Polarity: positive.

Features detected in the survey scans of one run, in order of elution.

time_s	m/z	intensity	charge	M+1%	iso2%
796	468.378	4.4e1	-	-	-
797	143.960	5.1e1	-	-	-
797	223.984	4.7e1	-	-	-
797	424.361	4.6e1	-	-	-
797	149.020	4.6e1	-	-	-
797	614.471	4.3e1	-	-	-
797	401.279	3.3e1	-	-	-
798	484.378	6.2e1	-	-	-
800	440.347	5.2e1	-	-	-
802	570.447	5.5e1	-	-	-
802	482.391	3.6e1	-	-	-
803	103.505	7.2e1	-	-	-
803	614.478	3.6e1	-	-	-
803	410.350	5.1e1	-	-	-
803	140.995	4.4e1	-	-	-
803	223.984	4.0e1	-	-	-
804	154.971	3.7e1	-	-	-
805	570.451	3.9e1	-	-	-
805	468.371	3.3e1	-	-	-
806	454.372	3.7e1	-	-	-
807	484.379	6.0e1	-	-	-
807	186.972	5.9e1	-	-	-
807	614.477	5.1e1	-	-	-
807	396.331	4.7e1	-	-	-
807	410.356	5.8e1	-	-	-
808	180.951	4.3e1	-	-	-
808	141.921	4.5e1	-	-	-
809	403.224	4.1e1	-	-	-
809	140.997	4.0e1	-	-	-
809	141.978	5.7e1	-	-	-
810	570.447	5.2e1	-	-	-
810	140.993	4.7e1	-	-	-
810	556.428	3.7e1	-	-	-
811	454.364	3.9e1	-	-	-
813	410.352	5.5e1	-	-	-
813	482.401	4.6e1	-	-	-
813	112.516	3.8e1	-	-	-
814	438.373	4.1e1	-	-	-
815	184.984	1.1e2	-	-	-
815	746.552	5.3e1	-	-	-
815	790.572	4.4e1	-	-	-
815	174.960	3.9e1	-	-	-
815	403.223	3.4e1	-	-	-
815	403.231	4.1e1	-	-	-
816	153.950	6.9e1	-	-	-
816	424.365	6.2e1	-	-	-
816	139.924	5.4e1	-	-	-
817	482.399	5.3e1	-	-	-
818	158.960	3.7e1	-	-	-
818	143.958	6.7e1	-	-	-
818	438.381	5.5e1	-	-	-
818	223.986	4.5e1	-	-	-
819	436.386	3.3e1	-	-	-
819	121.960	4.1e1	-	-	-
819	556.438	3.9e1	-	-	-
820	528.403	5.3e1	-	-	-
820	396.337	4.4e1	-	-	-
820	190.978	4.3e1	-	-	-
821	403.227	6.0e1	-	-	-
821	790.588	5.5e1	-	-	-
821	115.964	5.6e1	-	-	-
822	570.453	6.4e1	-	-	-
822	141.983	5.8e1	-	-	-
822	223.984	4.3e1	-	-	-
822	703.529	3.5e1	-	-	-
822	512.402	5.7e1	-	-	-
822	672.517	3.3e1	-	-	-
823	440.354	6.3e1	-	-	-
823	484.375	6.8e1	-	-	-
823	572.431	4.5e1	-	-	-
824	468.378	4.4e1	-	-	-
824	419.331	3.3e1	-	-	-
824	424.370	5.6e1	-	-	-
824	180.952	4.2e1	-	-	-
824	143.921	3.4e1	-	-	-
826	746.556	8.2e1	-	-	-
826	484.385	6.2e1	-	-	-
826	143.960	6.1e1	-	-	-
826	121.958	4.9e1	-	-	-
827	366.315	3.6e1	-	-	-
827	454.371	5.4e1	-	-	-
829	140.995	4.8e1	-	-	-
829	614.476	1.0e2	-	-	-
829	410.355	6.3e1	-	-	-
829	834.610	4.9e1	-	-	-
830	408.360	3.6e1	-	-	-
830	448.384	3.4e1	-	-	-
831	142.991	3.4e1	-	-	-
831	834.603	5.3e1	-	-	-
832	424.376	6.1e1	-	-	-
832	186.974	6.1e1	-	-	-
833	139.924	4.7e1	-	-	-
833	141.980	6.1e1	-	-	-
833	572.441	4.1e1	-	-	-
834	396.331	4.2e1	-	-	-
834	190.980	4.0e1	-	-	-
834	412.383	3.3e1	-	-	-
835	186.979	6.3e1	-	-	-
835	408.351	5.3e1	-	-	-
835	616.472	4.1e1	-	-	-
